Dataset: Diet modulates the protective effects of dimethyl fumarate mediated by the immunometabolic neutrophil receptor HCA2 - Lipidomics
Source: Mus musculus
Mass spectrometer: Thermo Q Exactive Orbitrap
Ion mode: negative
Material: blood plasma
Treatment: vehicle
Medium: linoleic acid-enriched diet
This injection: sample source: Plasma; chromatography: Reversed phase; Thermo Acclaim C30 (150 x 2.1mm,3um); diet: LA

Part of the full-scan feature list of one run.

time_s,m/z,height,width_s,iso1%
234,1888.043,2.0e5,21,-
237,1229.705,4.8e5,21,-
237,1674.044,2.7e5,18,54
237,1272.728,2.2e5,21,-
237,680.376,2.2e5,26,-
237,1089.710,2.1e5,22,-
237,511.304,1.9e5,10,-
237,1741.032,1.7e5,18,78
237,816.540,1.4e5,21,-
237,766.306,8.2e4,19,-
239,508.301,1.0e6,12,-
239,2729.782,9.8e5,9,182
239,508.380,9.6e5,9,-
239,2274.414,7.4e5,14,151
239,508.309,7.1e5,12,-
239,522.320,6.2e5,10,-
239,2797.765,5.8e5,15,110
239,558.332,5.7e5,18,22
239,1819.048,5.4e5,21,114
239,1081.697,4.7e5,14,74
239,1659.114,3.8e5,12,-
239,1203.739,3.0e5,21,83
239,1031.702,2.9e5,12,-
239,1701.065,2.8e5,13,-
239,585.351,2.8e5,18,-
239,1605.056,2.7e5,12,130
239,1175.687,2.6e5,7,112
239,1138.529,2.6e5,22,-
239,867.359,2.5e5,21,70
239,610.371,2.2e5,15,-
239,1221.681,2.0e5,7,-
239,437.266,1.5e5,14,-
241,1641.103,8.7e5,9,83
241,1135.751,7.6e5,14,69
241,1105.743,6.6e5,12,47
241,509.288,3.3e5,14,-
241,303.233,2.9e5,10,-
241,568.722,2.7e5,15,-
241,2866.737,2.3e5,9,-
241,1173.728,2.3e5,18,103
241,1109.716,2.1e5,14,-
241,1458.706,1.7e5,21,86
241,652.323,1.7e5,14,-
241,1108.716,1.6e5,18,-
241,1673.047,1.6e5,18,-
241,1777.077,1.6e5,16,-
244,1061.678,8.0e5,10,44
244,564.331,5.5e5,13,-
244,2050.391,5.4e5,10,-
244,1595.022,5.1e5,13,89
244,1709.090,4.5e5,12,79
244,309.279,4.4e5,13,-
244,1185.729,4.4e5,13,65
244,2119.389,3.9e5,12,-
244,1149.683,3.3e5,19,65
244,2342.401,3.2e5,19,155
244,1727.099,3.1e5,14,97
244,1390.722,2.5e5,19,133
244,2411.393,2.4e5,15,-
244,1732.004,2.3e5,13,-
244,1914.074,2.2e5,12,99
244,1297.690,2.1e5,21,-
244,1217.670,1.9e5,22,-
244,1243.672,1.6e5,21,-
244,419.256,1.5e5,12,-
246,1071.661,6.8e5,13,-
246,548.297,5.8e5,11,32
246,1139.649,4.6e5,15,45
246,1663.013,3.0e5,6,93
246,1271.725,2.8e5,21,-
246,592.323,2.5e5,9,-
246,1253.716,2.4e5,8,-
246,662.364,2.0e5,19,-
246,1030.693,1.7e5,6,-
246,500.278,1.7e5,8,-
246,1222.672,1.5e5,22,-
248,713.130,2.3e5,5,-
248,1207.636,2.2e5,5,-
248,1431.663,2.1e5,7,49
248,1364.679,2.0e5,7,-
248,748.364,1.8e5,8,-
248,476.278,1.7e5,7,-
248,1275.622,1.1e5,7,-
248,935.350,9.9e4,7,-
248,1339.713,9.6e4,7,-
248,538.270,8.8e4,8,-
248,571.175,7.9e4,7,-
248,730.354,7.4e4,8,-
248,1241.716,6.8e4,7,-
250,772.325,5.3e5,11,-
250,638.405,4.7e5,11,36
250,840.313,3.1e5,10,34
250,578.384,2.1e5,10,-
250,908.301,2.0e5,10,-
250,616.285,1.8e5,7,36
250,626.322,1.2e5,7,-
250,684.273,1.2e5,8,52
250,816.353,1.2e5,8,26
250,279.233,1.1e5,7,-
250,884.341,1.1e5,8,-
